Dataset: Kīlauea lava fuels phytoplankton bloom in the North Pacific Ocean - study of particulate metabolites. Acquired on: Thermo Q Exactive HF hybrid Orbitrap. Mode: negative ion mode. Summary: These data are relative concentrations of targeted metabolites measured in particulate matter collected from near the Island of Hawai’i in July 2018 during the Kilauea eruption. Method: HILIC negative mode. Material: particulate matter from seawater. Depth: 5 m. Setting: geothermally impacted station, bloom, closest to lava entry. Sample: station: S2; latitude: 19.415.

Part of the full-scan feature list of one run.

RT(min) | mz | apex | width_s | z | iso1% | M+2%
13.71 | 237.8714 | 8.9e4 | 24 | - | - | -
13.71 | 156.9426 | 4.2e4 | 6 | - | - | -
13.73 | 274.9907 | 6.9e4 | 6 | - | - | -
13.74 | 94.9631 | 1.0e5 | 61 | - | - | -
13.74 | 284.2684 | 9.1e4 | 6 | - | - | -
13.74 | 133.0168 | 7.1e4 | 11 | - | - | -
13.76 | 190.9183 | 8.6e4 | 32 | - | - | -
13.78 | 98.9658 | 3.2e5 | 11 | - | - | -
13.78 | 107.0352 | 3.1e5 | 9 | - | - | -
13.78 | 109.0397 | 2.9e5 | 6 | - | - | -
13.79 | 609.1774 | 2.2e5 | 14 | - | - | -
13.79 | 264.9434 | 1.1e5 | 45 | - | - | -
13.81 | 103.0026 | 2.5e5 | 8 | - | - | -
13.81 | 87.0076 | 6.3e4 | 8 | - | - | -
13.81 | 128.0344 | 6.2e4 | 5 | - | - | -
13.82 | 60.9475 | 1.7e5 | 16 | - | - | -
13.84 | 115.0026 | 1.2e5 | 21 | - | - | -
13.84 | 61.0090 | 1.1e5 | 7 | - | - | -
13.84 | 610.1805 | 8.4e4 | 7 | - | - | -
13.84 | 218.9699 | 7.0e4 | 7 | - | - | -
13.85 | 60.8695 | 2.7e5 | 6 | - | - | -
13.85 | 117.9277 | 8.2e4 | 7 | - | - | -
13.87 | 258.9114 | 7.1e4 | 7 | - | - | -
13.88 | 227.7369 | 1.1e5 | 28 | - | - | -
13.88 | 103.0390 | 9.7e4 | 21 | - | - | -
13.90 | 60.8695 | 3.5e5 | 15 | - | - | -
13.90 | 205.1595 | 3.0e5 | 185 | - | - | -
13.90 | 385.0500 | 2.5e5 | 10 | - | - | -
13.90 | 284.2680 | 1.1e5 | 26 | - | - | -
13.90 | 154.9467 | 7.2e4 | 11 | - | - | -
13.90 | 85.0284 | 6.8e4 | 9 | - | - | -
13.90 | 149.9619 | 6.2e4 | 7 | - | - | -
13.93 | 133.0174 | 9.5e4 | 9 | - | - | -
13.95 | 238.8701 | 9.9e4 | 35 | - | - | -
13.95 | 212.8723 | 4.9e4 | 8 | - | - | -
13.96 | 114.9352 | 3.7e5 | 5 | - | - | -
13.98 | 98.9658 | 2.8e5 | 11 | - | - | -
13.98 | 60.9670 | 1.6e5 | 23 | - | - | -
13.98 | 61.0103 | 8.1e4 | 11 | - | - | -
13.98 | 170.9962 | 6.2e4 | 19 | - | - | -
